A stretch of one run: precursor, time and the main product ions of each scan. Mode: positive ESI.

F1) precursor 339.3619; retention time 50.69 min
m/z: 54.906; 56.967; 69.064; 69.997; 70.977; 81.038; 85.064; 95.044; 98.135; 99.949; 110.089; 111.124; 114.964; 121.155; 125.127; 135.044; 136.073; 150.119; 283.208; 304.363; 322.099; 322.401
relative abundance: 27.4; 85.7; 100.0; 23.2; 44.7; 59.7; 26.0; 59.0; 27.6; 21.3; 23.1; 50.5; 29.1; 28.4; 24.6; 39.6; 25.3; 23.0; 33.1; 51.1; 23.4; 36.0

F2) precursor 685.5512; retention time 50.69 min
m/z: 73.016; 166.976; 221.169; 224.000; 224.876; 239.057; 284.981; 285.963; 299.093; 344.774; 355.006; 355.994; 358.895; 359.964; 426.670; 428.927; 429.424; 429.951; 430.290; 570.533; 571.076; 580.291
relative abundance: 9.9; 7.6; 10.0; 9.3; 12.2; 13.2; 11.2; 8.6; 12.1; 6.1; 14.9; 12.4; 32.0; 13.0; 7.7; 6.9; 11.7; 21.7; 21.2; 100.0; 13.6; 15.6

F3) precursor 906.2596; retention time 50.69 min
m/z: 73.964; 149.033; 166.983; 239.085; 299.860; 306.032; 325.791; 355.079; 356.060; 357.067; 358.996; 359.924; 360.877; 415.982; 430.474; 481.236; 489.194; 494.965; 610.704; 692.478; 780.505; 865.466
relative abundance: 52.4; 26.1; 44.0; 51.2; 51.2; 33.3; 25.9; 62.6; 53.8; 100.0; 61.3; 72.1; 35.6; 33.5; 25.9; 28.8; 40.1; 24.5; 30.2; 27.7; 37.2; 28.0

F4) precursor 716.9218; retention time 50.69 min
m/z: 355.873; 384.795; 385.794; 426.752; 427.865; 441.960; 468.827; 469.806; 470.244; 494.835; 510.965; 511.854; 512.250; 515.671; 522.914; 537.840; 542.958; 543.870; 564.822; 579.885; 592.947; 606.982
relative abundance: 42.3; 36.4; 82.4; 35.2; 100.0; 48.3; 38.1; 86.9; 40.8; 45.2; 63.4; 90.7; 55.6; 42.3; 51.6; 36.5; 38.1; 49.3; 84.2; 96.6; 47.8; 56.8

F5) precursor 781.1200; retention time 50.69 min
m/z: 86.101; 88.038; 146.961; 184.060; 383.768; 425.690; 439.860; 440.803; 509.957; 520.146; 524.853; 534.526; 540.798; 552.030; 575.158; 583.921; 587.874; 597.303; 598.600; 616.415; 651.830; 763.239
relative abundance: 15.2; 100.0; 7.2; 14.4; 9.3; 9.8; 4.6; 5.5; 15.7; 5.6; 24.0; 7.5; 4.8; 57.9; 5.1; 28.2; 11.8; 8.7; 5.3; 5.2; 5.0; 4.7

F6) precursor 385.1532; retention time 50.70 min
m/z: 73.014; 74.005; 91.050; 93.103; 149.061; 167.021; 169.036; 221.169; 223.032; 225.037; 226.059; 227.022; 239.019; 241.050; 297.176; 298.160; 299.062; 300.109; 300.926; 358.426; 358.855; 359.307
relative abundance: 26.1; 9.2; 37.0; 13.4; 24.8; 31.7; 13.9; 16.2; 38.7; 64.6; 37.5; 100.0; 23.2; 33.9; 22.5; 14.0; 18.9; 12.1; 28.3; 9.5; 24.8; 8.4

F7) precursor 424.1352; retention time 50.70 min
m/z: 55.084; 56.973; 81.025; 85.103; 89.110; 98.984; 100.994; 128.861; 133.061; 177.216; 239.057; 262.246; 284.705; 287.155; 349.150; 351.998; 354.003; 356.090; 359.932; 364.216; 381.396; 424.131
relative abundance: 2.7; 6.7; 3.7; 3.8; 9.0; 100.0; 10.9; 4.3; 8.4; 5.6; 2.7; 2.9; 2.6; 2.6; 4.7; 3.2; 19.2; 7.0; 4.5; 3.3; 2.9; 9.2

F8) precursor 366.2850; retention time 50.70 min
m/z: 57.008; 58.998; 83.067; 88.099; 94.966; 97.129; 100.107; 111.021; 115.065; 123.039; 150.816; 157.078; 172.953; 189.138; 195.084; 196.170; 215.180; 226.145; 313.195; 323.807; 331.167; 338.199
relative abundance: 37.8; 21.9; 9.5; 100.0; 6.3; 17.9; 5.6; 10.5; 14.1; 9.1; 5.3; 8.0; 6.1; 5.3; 5.7; 7.0; 7.3; 5.0; 6.1; 7.7; 11.6; 8.5

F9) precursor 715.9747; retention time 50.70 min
m/z: 356.854; 358.868; 386.744; 399.755; 426.951; 427.998; 428.737; 470.432; 470.951; 485.844; 495.923; 512.931; 513.341; 516.943; 523.979; 538.009; 538.705; 544.808; 551.816; 580.912; 593.966; 700.325
relative abundance: 39.4; 26.8; 40.7; 28.1; 22.1; 21.7; 62.6; 26.8; 54.3; 22.2; 49.8; 98.4; 22.2; 26.9; 100.0; 22.0; 36.7; 31.2; 31.1; 30.2; 25.9; 27.0

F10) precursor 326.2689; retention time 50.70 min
m/z: 45.034; 56.951; 58.900; 70.956; 85.066; 88.099; 89.117; 95.032; 101.943; 109.145; 117.037; 121.036; 142.152; 165.015; 182.974; 227.160; 241.953; 266.009; 281.205; 284.171; 296.133; 308.095
relative abundance: 3.7; 15.1; 50.6; 11.7; 5.3; 17.2; 9.9; 3.9; 4.8; 3.4; 9.8; 14.2; 3.1; 3.0; 17.1; 3.0; 100.0; 3.4; 4.4; 13.1; 3.3; 7.5

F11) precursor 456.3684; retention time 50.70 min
m/z: 58.948; 60.051; 71.103; 72.989; 74.036; 88.042; 100.044; 102.129; 103.104; 115.874; 187.158; 214.139; 219.029; 231.236; 231.782; 232.288; 306.708; 346.006; 358.055; 358.702; 359.135; 403.166
relative abundance: 4.6; 3.0; 3.3; 1.9; 16.0; 13.6; 2.4; 100.0; 3.3; 1.9; 2.4; 1.9; 2.0; 5.5; 2.4; 3.5; 2.5; 3.4; 3.3; 5.2; 2.0; 2.0

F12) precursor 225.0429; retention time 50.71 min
m/z: 55.012; 56.981; 68.985; 73.020; 79.073; 80.990; 83.037; 93.060; 95.109; 97.014; 100.119; 102.111; 107.026; 109.130; 121.016; 125.083; 153.144; 209.164
relative abundance: 100.0; 1.7; 2.5; 16.7; 1.2; 2.1; 49.0; 1.3; 2.1; 1.4; 3.1; 1.6; 1.9; 1.1; 2.3; 1.0; 1.7; 2.2

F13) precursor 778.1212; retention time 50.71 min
m/z: 88.121; 358.732; 401.680; 403.046; 428.002; 428.415; 428.808; 470.803; 512.096; 512.927; 516.707; 517.231; 528.120; 544.982; 548.902; 566.625; 580.901; 581.370; 593.954; 607.860; 617.202; 718.023
relative abundance: 51.0; 19.7; 16.1; 15.8; 24.8; 33.2; 21.5; 75.5; 44.3; 100.0; 28.2; 36.1; 16.8; 33.4; 16.6; 17.7; 36.4; 20.5; 25.7; 16.7; 26.4; 71.7

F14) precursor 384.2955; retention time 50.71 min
m/z: 56.963; 58.962; 69.047; 70.932; 74.075; 85.054; 88.075; 95.020; 97.062; 102.085; 107.014; 117.122; 123.128; 141.081; 198.125; 213.140; 214.192; 247.248; 328.058; 338.166; 342.033; 356.920
relative abundance: 28.0; 100.0; 17.0; 11.9; 12.8; 10.0; 27.2; 14.3; 18.5; 47.2; 13.7; 30.2; 14.4; 11.8; 20.9; 23.6; 12.7; 11.7; 31.4; 46.6; 11.6; 42.2

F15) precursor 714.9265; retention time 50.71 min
m/z: 121.017; 355.712; 370.857; 382.705; 383.657; 398.849; 424.733; 425.836; 440.798; 467.923; 482.905; 509.932; 513.892; 514.818; 521.986; 541.760; 551.466; 562.920; 564.069; 577.938; 590.884; 605.057
relative abundance: 19.1; 37.7; 20.1; 23.9; 100.0; 19.3; 24.3; 99.7; 54.1; 94.2; 42.3; 95.9; 37.3; 25.8; 18.6; 29.6; 18.0; 19.2; 16.5; 55.9; 31.3; 67.4

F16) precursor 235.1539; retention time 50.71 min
m/z: 56.930; 68.906; 95.117; 101.101; 105.024; 109.130; 118.075; 121.133; 123.074; 133.036; 135.102; 147.130; 150.977; 161.075; 162.982; 173.066; 175.123; 179.073; 193.097; 217.078; 218.152; 219.108
relative abundance: 100.0; 2.0; 7.3; 4.1; 2.4; 3.5; 4.2; 3.1; 7.6; 3.1; 2.3; 2.9; 2.3; 3.4; 2.1; 2.0; 4.1; 86.7; 2.0; 4.2; 2.3; 2.0

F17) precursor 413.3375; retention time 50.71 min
m/z: 56.939; 58.934; 71.027; 83.003; 85.066; 87.004; 88.004; 97.110; 109.118; 111.012; 115.132; 123.039; 129.145; 147.014; 277.070; 357.373; 357.766; 367.292; 371.332; 385.268; 385.716; 395.369
relative abundance: 76.2; 50.7; 60.0; 33.3; 52.7; 34.4; 100.0; 34.1; 29.8; 83.7; 29.5; 32.4; 54.0; 31.2; 42.4; 33.3; 59.6; 31.0; 34.3; 30.6; 39.6; 40.7

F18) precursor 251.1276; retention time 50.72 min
m/z: 40.957; 56.932; 58.944; 68.994; 77.049; 81.034; 95.112; 99.023; 105.022; 109.050; 120.048; 121.010; 122.991; 135.112; 148.981; 152.966; 163.087; 175.104; 177.027; 191.114; 194.981; 233.163
relative abundance: 1.9; 7.5; 100.0; 2.1; 2.0; 2.0; 10.0; 21.4; 3.6; 2.1; 5.8; 2.2; 2.0; 2.0; 27.6; 6.4; 2.4; 2.9; 3.3; 3.0; 2.9; 8.6

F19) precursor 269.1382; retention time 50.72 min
m/z: 54.927; 57.020; 69.003; 69.967; 71.054; 83.080; 95.025; 97.048; 99.097; 100.063; 106.974; 111.069; 123.024; 126.131; 158.051; 185.029; 195.245; 196.991; 198.198; 200.109; 209.964; 227.969
relative abundance: 52.3; 30.5; 5.7; 5.6; 13.9; 6.9; 7.1; 5.2; 100.0; 54.9; 4.1; 3.1; 8.4; 4.6; 26.5; 3.2; 3.4; 6.0; 3.6; 3.8; 3.2; 11.1

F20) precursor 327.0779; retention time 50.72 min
m/z: 56.983; 73.035; 83.053; 90.960; 98.946; 102.135; 148.947; 154.085; 171.039; 171.999; 221.068; 224.951; 226.981; 228.938; 233.957; 238.074; 239.094; 243.959; 249.120; 283.152; 286.018; 293.068
relative abundance: 6.2; 8.5; 3.5; 6.2; 20.0; 3.7; 1.8; 2.3; 3.3; 2.4; 100.0; 33.0; 6.4; 2.4; 2.0; 1.9; 93.3; 4.9; 1.9; 3.2; 3.0; 2.4

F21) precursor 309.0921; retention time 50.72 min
m/z: 56.986; 58.971; 83.099; 94.984; 97.122; 114.933; 117.160; 123.057; 136.984; 140.986; 161.142; 163.111; 175.054; 206.961; 212.932; 221.219; 222.046; 239.127; 253.063; 263.178; 281.205; 291.118
relative abundance: 15.7; 100.0; 3.5; 1.5; 1.6; 2.1; 4.0; 31.4; 2.1; 2.4; 1.7; 1.8; 1.8; 1.7; 3.2; 3.5; 2.7; 2.9; 1.6; 2.1; 2.8; 3.9

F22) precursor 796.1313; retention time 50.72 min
m/z: 88.068; 102.872; 183.962; 264.301; 404.108; 406.273; 410.491; 412.163; 428.709; 471.872; 482.712; 512.959; 517.134; 526.938; 535.160; 536.845; 549.244; 568.824; 585.509; 587.756; 705.264; 780.925
relative abundance: 65.2; 45.6; 39.8; 30.8; 26.6; 54.9; 33.2; 40.7; 51.1; 77.2; 40.6; 100.0; 44.2; 44.5; 30.4; 35.0; 29.7; 46.8; 39.0; 30.5; 31.1; 26.3

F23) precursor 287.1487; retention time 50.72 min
m/z: 54.915; 57.006; 68.990; 73.005; 99.011; 105.092; 109.113; 111.140; 113.075; 121.109; 125.004; 135.047; 147.086; 159.115; 160.956; 162.989; 177.001; 185.225; 213.046; 226.942; 269.088; 270.952
relative abundance: 14.7; 24.5; 66.9; 18.0; 100.0; 13.7; 16.5; 68.2; 15.0; 16.4; 21.2; 28.2; 18.0; 16.1; 27.4; 21.1; 12.6; 17.6; 25.0; 21.4; 25.1; 16.5

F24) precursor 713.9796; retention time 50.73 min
m/z: 369.800; 382.671; 398.834; 424.797; 439.697; 466.764; 467.170; 477.769; 481.856; 492.436; 508.960; 513.014; 520.025; 530.881; 534.834; 535.822; 540.960; 562.850; 576.950; 589.963; 604.016; 633.488
relative abundance: 12.0; 53.8; 16.4; 62.0; 23.3; 28.3; 19.7; 15.7; 21.9; 13.5; 100.0; 31.8; 13.5; 15.5; 19.4; 15.7; 26.6; 12.9; 34.2; 25.1; 40.9; 11.5

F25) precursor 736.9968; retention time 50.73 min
m/z: 103.002; 356.987; 357.848; 384.717; 385.224; 426.673; 426.992; 442.342; 469.046; 482.763; 483.703; 485.243; 495.920; 510.877; 511.249; 525.903; 540.502; 552.990; 584.982; 620.766; 658.877; 718.767
relative abundance: 11.4; 18.5; 7.7; 24.8; 6.1; 21.0; 10.0; 6.9; 16.0; 8.5; 16.7; 6.3; 7.6; 38.8; 18.0; 47.5; 7.2; 100.0; 23.5; 7.4; 11.0; 7.1

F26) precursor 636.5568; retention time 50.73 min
m/z: 264.200; 337.248; 356.785; 358.904; 384.809; 400.812; 401.261; 429.115; 442.948; 457.674; 469.872; 470.811; 484.720; 485.111; 485.897; 496.902; 498.826; 499.880; 511.742; 512.887; 538.805; 620.962
relative abundance: 36.9; 32.9; 98.8; 38.1; 60.0; 69.7; 49.9; 28.4; 34.3; 29.8; 38.9; 100.0; 40.1; 51.5; 55.9; 41.2; 70.1; 37.2; 76.9; 86.2; 37.6; 48.5

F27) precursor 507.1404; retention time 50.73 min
m/z: 88.070; 102.090; 104.026; 121.115; 122.953; 123.895; 143.168; 228.239; 239.196; 241.949; 270.175; 353.738; 381.796; 395.261; 395.789; 412.035; 412.399; 423.672; 427.271; 480.009; 480.446; 490.286
relative abundance: 22.2; 9.5; 8.2; 5.8; 55.9; 17.1; 10.1; 5.5; 6.0; 8.2; 5.3; 28.9; 100.0; 5.1; 19.2; 12.8; 5.6; 33.3; 9.5; 11.5; 7.1; 6.9

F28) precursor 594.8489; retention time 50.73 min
m/z: 357.080; 357.422; 358.918; 384.696; 386.913; 400.442; 400.821; 409.174; 424.433; 429.025; 443.685; 458.211; 461.824; 470.718; 484.879; 485.738; 498.552; 500.080; 503.334; 510.836; 525.145; 566.971
relative abundance: 37.7; 44.2; 44.2; 100.0; 57.1; 41.2; 93.9; 39.7; 56.3; 53.4; 90.1; 41.0; 38.4; 45.5; 59.1; 43.3; 45.5; 45.2; 44.3; 46.4; 33.6; 55.2

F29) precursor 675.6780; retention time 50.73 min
m/z: 147.108; 149.067; 175.137; 184.066; 189.181; 219.117; 355.713; 369.372; 370.693; 383.969; 397.951; 398.750; 399.979; 425.815; 439.696; 440.848; 467.837; 481.732; 482.897; 509.839; 524.939; 552.036
relative abundance: 6.0; 5.4; 7.1; 26.5; 5.4; 5.8; 24.9; 100.0; 6.7; 21.0; 5.3; 23.9; 5.9; 61.9; 6.9; 29.3; 50.4; 7.6; 12.4; 60.0; 59.8; 89.8

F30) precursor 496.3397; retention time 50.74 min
m/z: 67.014; 85.970; 88.097; 88.989; 102.124; 104.087; 133.163; 176.897; 182.005; 184.080; 185.238; 195.093; 199.120; 258.012; 283.126; 355.300; 384.053; 439.225; 440.248; 477.947; 478.376; 496.333
relative abundance: 1.7; 3.7; 3.8; 9.3; 4.4; 67.7; 9.3; 2.9; 2.0; 100.0; 2.5; 1.9; 2.2; 2.6; 7.6; 2.3; 4.7; 4.8; 11.2; 2.0; 17.0; 57.2

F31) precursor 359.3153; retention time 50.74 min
m/z: 54.934; 56.946; 71.066; 72.935; 80.955; 85.068; 91.001; 95.096; 97.029; 98.994; 99.930; 109.023; 148.952; 176.975; 191.158; 226.130; 268.914; 269.270; 269.995; 313.090; 340.947; 341.388
relative abundance: 6.1; 5.6; 8.0; 3.5; 4.6; 2.6; 2.8; 4.7; 5.7; 100.0; 34.6; 2.2; 1.7; 3.0; 1.5; 2.9; 2.3; 2.1; 15.4; 1.8; 3.1; 5.6

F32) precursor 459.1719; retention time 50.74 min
m/z: 73.013; 91.059; 92.002; 102.083; 148.964; 149.941; 159.015; 167.006; 168.112; 221.213; 222.119; 224.951; 225.954; 239.183; 240.088; 295.066; 295.793; 296.124; 299.086; 300.093; 383.273; 425.459
relative abundance: 19.4; 37.9; 12.6; 27.7; 75.3; 26.8; 25.5; 63.1; 19.0; 62.4; 36.4; 100.0; 44.0; 36.8; 54.2; 31.6; 15.3; 21.1; 60.0; 66.6; 15.1; 14.8

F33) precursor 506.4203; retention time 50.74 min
m/z: 73.074; 74.046; 81.012; 102.085; 119.054; 137.143; 139.163; 145.025; 147.150; 167.065; 169.205; 184.063; 201.929; 223.190; 285.158; 375.690; 410.290; 412.307; 418.293; 423.148; 446.109; 498.180
relative abundance: 22.1; 24.2; 19.8; 100.0; 18.0; 29.7; 22.1; 24.0; 21.7; 50.2; 26.6; 31.1; 36.8; 24.7; 19.5; 25.1; 35.1; 25.6; 29.9; 18.3; 30.1; 32.8

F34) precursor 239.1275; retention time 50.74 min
m/z: 54.979; 57.003; 59.025; 70.961; 73.028; 80.977; 89.049; 91.047; 95.050; 97.093; 102.058; 105.061; 119.074; 122.971; 133.019; 154.982; 157.052; 161.061; 182.992; 197.183; 211.249; 221.112
relative abundance: 8.6; 19.2; 11.7; 8.1; 51.4; 11.5; 38.3; 55.1; 11.6; 11.8; 100.0; 43.2; 10.1; 9.5; 17.8; 9.2; 8.0; 9.3; 14.6; 9.6; 11.8; 87.6

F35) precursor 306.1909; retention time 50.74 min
m/z: 57.079; 69.020; 71.046; 72.977; 88.095; 89.069; 98.986; 102.096; 110.996; 112.024; 113.011; 125.071; 135.018; 135.908; 171.945; 173.152; 186.122; 204.087; 220.215; 263.988; 278.088; 288.197
relative abundance: 5.1; 5.3; 4.0; 8.9; 51.1; 3.3; 100.0; 2.7; 8.6; 3.0; 2.6; 3.6; 2.6; 2.9; 3.4; 3.3; 2.6; 2.5; 5.0; 3.7; 3.1; 8.2

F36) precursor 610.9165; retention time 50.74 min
m/z: 72.979; 91.092; 149.016; 150.098; 166.932; 220.924; 239.115; 240.128; 281.057; 284.748; 285.226; 286.061; 298.672; 299.045; 299.849; 300.248; 355.093; 356.100; 373.929; 468.962; 511.053; 542.862
relative abundance: 11.0; 5.3; 7.5; 6.2; 7.3; 5.2; 15.6; 9.6; 7.3; 8.3; 8.0; 10.7; 7.3; 7.8; 12.5; 8.1; 64.8; 100.0; 6.1; 9.7; 7.2; 9.9

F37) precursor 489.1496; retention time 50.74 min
m/z: 73.022; 74.006; 102.136; 105.112; 123.026; 197.061; 225.155; 227.055; 238.974; 253.136; 298.207; 359.067; 388.081; 401.037; 404.864; 411.061; 418.867; 428.914; 429.310; 447.263; 456.933; 471.302
relative abundance: 18.3; 12.6; 15.6; 100.0; 37.5; 12.2; 8.2; 10.8; 10.0; 10.8; 8.8; 9.6; 8.7; 66.6; 9.9; 37.6; 71.6; 8.2; 11.2; 25.2; 8.9; 13.6

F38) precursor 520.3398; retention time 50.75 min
m/z: 73.899; 88.097; 102.125; 104.098; 133.119; 158.936; 184.103; 197.066; 223.069; 224.122; 238.981; 254.259; 264.134; 284.325; 299.201; 299.845; 300.178; 357.437; 428.040; 454.805; 502.205; 502.571
relative abundance: 6.6; 16.7; 100.0; 23.4; 4.5; 2.8; 44.6; 2.5; 3.5; 2.2; 8.4; 2.5; 3.5; 3.1; 2.8; 5.4; 3.6; 2.8; 2.4; 2.2; 3.5; 3.9

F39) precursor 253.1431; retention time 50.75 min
m/z: 54.951; 56.972; 68.970; 71.080; 81.072; 82.960; 84.985; 93.096; 94.965; 97.125; 99.011; 105.093; 107.026; 109.084; 123.027; 141.041; 179.072; 197.106; 225.160; 228.816; 235.074; 236.036
relative abundance: 20.6; 73.0; 39.5; 17.3; 34.7; 26.7; 28.0; 19.4; 52.2; 42.7; 89.9; 17.2; 24.3; 26.8; 31.7; 96.4; 33.3; 100.0; 26.7; 73.9; 24.3; 17.8

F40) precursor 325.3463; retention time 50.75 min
m/z: 54.972; 69.001; 70.910; 83.109; 85.052; 95.070; 97.044; 108.983; 111.098; 121.053; 123.143; 125.144; 139.126; 143.095; 148.949; 170.009; 173.208; 219.018; 241.040; 256.305; 279.141; 307.218
relative abundance: 20.0; 62.2; 44.8; 100.0; 49.2; 19.6; 52.6; 30.3; 36.7; 19.0; 21.6; 20.4; 21.2; 16.6; 25.7; 16.2; 18.0; 18.6; 14.5; 19.3; 36.0; 50.2

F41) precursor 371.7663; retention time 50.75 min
m/z: 72.995; 73.975; 91.006; 91.973; 149.017; 168.835; 268.987; 270.017; 284.996; 286.028; 300.855; 302.058; 356.059; 357.770; 359.988
relative abundance: 6.7; 2.0; 8.1; 2.1; 1.5; 1.2; 1.3; 1.6; 4.6; 11.8; 1.2; 1.2; 9.4; 100.0; 1.1

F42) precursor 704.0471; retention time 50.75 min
m/z: 184.030; 185.067; 306.309; 340.819; 356.810; 357.150; 399.697; 400.783; 427.007; 428.215; 450.987; 454.053; 468.783; 484.013; 490.149; 510.650; 510.966; 552.928; 573.041; 585.570; 612.560; 619.828
relative abundance: 100.0; 14.5; 16.9; 17.1; 15.6; 14.3; 32.1; 20.6; 14.2; 14.3; 27.2; 14.7; 54.7; 35.8; 18.4; 23.8; 34.0; 75.8; 17.0; 17.2; 19.6; 28.7

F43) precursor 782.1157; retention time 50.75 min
m/z: 88.065; 124.991; 184.043; 356.801; 385.264; 399.669; 426.916; 468.875; 510.819; 511.229; 525.954; 552.943; 553.587; 557.961; 584.976; 599.570
relative abundance: 23.5; 1.0; 100.0; 3.3; 1.9; 2.0; 3.6; 5.5; 2.8; 3.0; 2.7; 17.5; 1.2; 1.9; 8.6; 2.3

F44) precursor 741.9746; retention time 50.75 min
m/z: 102.117; 354.955; 382.733; 410.740; 425.659; 452.827; 467.683; 468.059; 469.254; 481.700; 482.268; 482.777; 494.983; 509.869; 523.564; 523.998; 535.156; 536.856; 537.634; 576.009; 618.430; 618.976
relative abundance: 10.6; 9.1; 26.0; 46.8; 25.6; 46.8; 20.2; 16.4; 11.1; 21.4; 8.0; 6.7; 43.8; 72.1; 9.1; 13.0; 7.5; 84.8; 10.3; 6.6; 11.4; 100.0

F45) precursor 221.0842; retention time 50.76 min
m/z: 54.989; 57.002; 68.974; 73.020; 74.048; 74.945; 81.092; 83.046; 89.109; 91.014; 93.126; 95.029; 98.999; 106.990; 109.106; 121.101; 135.107; 139.015; 149.012; 177.174; 195.147; 209.001
relative abundance: 2.3; 4.9; 2.6; 21.0; 2.4; 6.8; 2.4; 2.5; 5.4; 19.9; 11.8; 4.1; 2.3; 3.7; 2.9; 6.5; 2.8; 2.3; 100.0; 6.9; 2.6; 8.4

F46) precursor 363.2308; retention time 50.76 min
m/z: 57.019; 59.965; 89.072; 95.122; 97.020; 135.165; 140.835; 143.131; 148.926; 166.923; 184.077; 194.978; 228.202; 251.030; 265.179; 275.250; 277.048; 307.034; 321.315; 334.065; 345.107
relative abundance: 29.2; 3.7; 1.0; 1.3; 1.0; 1.5; 1.5; 1.2; 100.0; 1.1; 1.3; 1.6; 1.1; 6.4; 1.9; 2.0; 1.1; 2.0; 1.1; 1.1; 2.4

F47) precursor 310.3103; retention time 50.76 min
m/z: 56.942; 59.020; 59.964; 69.021; 95.016; 97.051; 99.107; 101.110; 107.123; 111.082; 114.014; 123.015; 128.076; 131.142; 142.131; 220.131; 237.154; 250.054; 254.256; 268.267; 275.215; 282.326
relative abundance: 13.9; 48.2; 6.6; 13.6; 11.1; 15.0; 5.3; 100.0; 4.8; 9.9; 7.1; 13.2; 5.1; 5.8; 7.5; 6.5; 7.9; 7.0; 5.2; 6.3; 6.2; 7.9

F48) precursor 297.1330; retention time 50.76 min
m/z: 54.896; 56.932; 59.037; 69.061; 72.975; 74.990; 81.114; 83.074; 91.056; 93.018; 94.912; 97.107; 99.075; 111.080; 120.985; 133.018; 225.000; 226.101; 227.049; 229.010; 281.086; 283.001
relative abundance: 64.1; 21.9; 5.1; 14.1; 21.8; 7.4; 39.0; 9.2; 16.1; 14.3; 5.5; 8.6; 6.6; 5.6; 9.1; 4.6; 42.4; 15.9; 100.0; 17.1; 4.9; 17.4

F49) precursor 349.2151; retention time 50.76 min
m/z: 56.949; 59.002; 88.025; 97.118; 99.110; 100.008; 113.046; 121.046; 147.079; 149.077; 157.113; 161.049; 204.987; 210.927; 213.050; 228.934; 275.222; 291.331; 307.110; 331.121; 332.093; 334.059
relative abundance: 22.3; 10.9; 40.3; 3.6; 7.3; 3.9; 4.3; 5.9; 100.0; 23.9; 9.3; 4.2; 3.7; 3.7; 6.3; 5.2; 5.9; 4.6; 7.1; 10.0; 7.2; 5.2

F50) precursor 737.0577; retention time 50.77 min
m/z: 88.076; 102.053; 356.765; 386.003; 400.127; 400.944; 426.993; 427.782; 442.793; 469.739; 484.746; 497.031; 511.785; 526.179; 526.856; 553.643; 553.946; 554.248; 585.920; 659.809; 660.186; 720.291
relative abundance: 16.6; 100.0; 4.9; 6.8; 5.5; 7.6; 5.7; 10.4; 6.5; 12.0; 5.6; 4.3; 15.6; 4.4; 19.9; 5.3; 15.6; 9.3; 6.0; 6.6; 5.2; 5.1

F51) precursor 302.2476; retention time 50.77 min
m/z: 54.921; 56.944; 69.026; 71.010; 85.063; 93.059; 95.086; 98.969; 104.981; 107.114; 109.065; 112.995; 125.048; 127.133; 133.047; 141.032; 163.010; 174.055; 213.141; 242.781; 260.011; 284.080
relative abundance: 11.0; 6.0; 2.8; 2.0; 3.8; 1.7; 2.7; 100.0; 5.0; 3.3; 4.0; 1.7; 2.1; 1.8; 2.0; 6.1; 6.9; 1.7; 11.5; 2.4; 2.3; 2.2

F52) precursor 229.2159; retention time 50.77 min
m/z: 54.935; 56.979; 66.975; 69.066; 73.053; 83.088; 88.018; 95.110; 97.109; 100.074; 101.090; 104.952; 108.018; 109.001; 111.019; 114.131; 115.001; 131.044; 141.045; 150.946; 173.166; 187.082
relative abundance: 12.4; 6.1; 3.0; 16.0; 3.3; 5.4; 7.5; 4.8; 2.4; 100.0; 2.9; 6.0; 6.1; 2.5; 3.1; 15.4; 9.2; 2.5; 4.0; 8.9; 2.4; 3.8

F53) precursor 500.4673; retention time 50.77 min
m/z: 57.077; 58.981; 74.988; 102.041; 123.083; 202.052; 285.092; 315.070; 331.786; 333.201; 339.111; 379.448; 381.294; 385.292; 403.917; 412.946; 419.295; 440.938; 441.327; 465.923; 483.573; 496.048
relative abundance: 13.7; 22.1; 100.0; 73.7; 21.8; 22.7; 19.7; 12.7; 13.7; 16.9; 15.4; 12.6; 12.0; 12.5; 20.6; 23.1; 12.4; 20.4; 13.4; 12.1; 15.7; 13.7

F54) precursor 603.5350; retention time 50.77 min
m/z: 67.042; 68.949; 71.034; 83.004; 85.109; 97.104; 102.140; 103.067; 107.131; 111.108; 121.132; 135.075; 137.083; 149.116; 166.925; 247.167; 265.089; 413.499; 413.920; 428.788; 455.858; 594.106
relative abundance: 40.5; 100.0; 43.7; 71.7; 33.8; 52.6; 62.0; 25.4; 22.6; 48.0; 65.3; 46.7; 38.6; 36.9; 22.2; 25.7; 44.9; 20.6; 26.6; 43.2; 31.2; 20.8

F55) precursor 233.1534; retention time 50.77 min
m/z: 56.986; 59.067; 80.889; 95.069; 101.103; 105.073; 109.055; 111.085; 121.122; 133.036; 136.961; 145.090; 158.921; 163.181; 172.935; 177.192; 178.046; 187.128; 191.054; 205.052; 215.084; 217.074
relative abundance: 100.0; 42.9; 18.2; 34.0; 20.9; 20.8; 17.2; 20.9; 42.7; 17.5; 13.8; 13.8; 29.3; 25.0; 32.3; 17.1; 17.3; 17.7; 27.0; 18.3; 30.2; 14.6

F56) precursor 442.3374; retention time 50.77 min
m/z: 56.943; 58.974; 71.097; 74.065; 85.050; 99.075; 100.026; 115.068; 116.986; 143.094; 175.016; 233.043; 329.807; 333.200; 351.923; 353.000; 357.015; 372.656; 382.398; 386.434; 396.187; 399.957
relative abundance: 5.0; 34.9; 5.7; 5.5; 15.5; 100.0; 22.8; 4.9; 26.4; 5.1; 7.6; 4.4; 7.6; 5.4; 7.7; 23.0; 9.2; 8.9; 13.5; 9.1; 6.7; 4.9

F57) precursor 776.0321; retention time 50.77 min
m/z: 316.345; 356.655; 384.791; 400.710; 426.709; 441.719; 442.716; 468.892; 483.800; 510.907; 514.770; 515.070; 515.795; 526.890; 538.024; 542.936; 551.753; 552.895; 578.943; 591.895; 605.978; 715.966
relative abundance: 8.5; 16.5; 41.0; 12.0; 47.9; 20.6; 10.2; 42.7; 19.6; 100.0; 20.0; 13.4; 10.6; 16.4; 8.6; 49.8; 7.3; 21.4; 23.6; 21.0; 44.4; 48.8

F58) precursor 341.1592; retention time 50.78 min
m/z: 54.946; 68.996; 70.983; 72.968; 75.025; 80.927; 83.031; 85.062; 90.979; 95.091; 98.966; 102.040; 109.050; 145.097; 150.907; 202.150; 225.003; 229.163; 269.330; 285.187; 313.112; 324.980
relative abundance: 9.9; 4.6; 11.0; 75.6; 4.9; 3.8; 2.7; 7.4; 64.8; 5.7; 100.0; 3.1; 5.0; 2.3; 2.9; 3.3; 2.9; 2.6; 4.6; 4.6; 2.3; 38.8

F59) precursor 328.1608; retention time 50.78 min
m/z: 57.087; 73.100; 83.097; 90.022; 90.965; 98.930; 102.129; 111.140; 149.129; 153.951; 179.980; 221.051; 225.060; 227.022; 233.101; 233.782; 238.220; 238.998; 243.947; 251.033; 282.229; 310.144
relative abundance: 7.1; 9.0; 2.0; 3.6; 7.9; 11.4; 6.8; 2.1; 1.8; 2.8; 2.4; 73.8; 29.3; 3.8; 1.8; 3.2; 3.4; 100.0; 2.3; 3.5; 1.9; 1.6

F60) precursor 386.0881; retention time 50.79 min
m/z: 73.048; 74.022; 91.029; 148.926; 150.047; 167.012; 168.129; 219.151; 221.065; 222.056; 225.060; 226.030; 227.030; 227.955; 228.269; 239.064; 240.032; 296.125; 299.128; 299.992; 357.746; 369.306
relative abundance: 17.8; 18.8; 18.3; 11.3; 9.0; 16.4; 6.2; 4.4; 23.6; 27.9; 65.8; 73.9; 14.9; 6.6; 8.5; 26.0; 48.5; 20.4; 9.5; 24.1; 100.0; 4.4

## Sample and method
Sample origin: Homo sapiens
Acquired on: Orbitrap Eclipse
Sample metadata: material: plasma (NIST SRM 1950 reference material); method: MS/MS in quadrupole linear ion trap
Study: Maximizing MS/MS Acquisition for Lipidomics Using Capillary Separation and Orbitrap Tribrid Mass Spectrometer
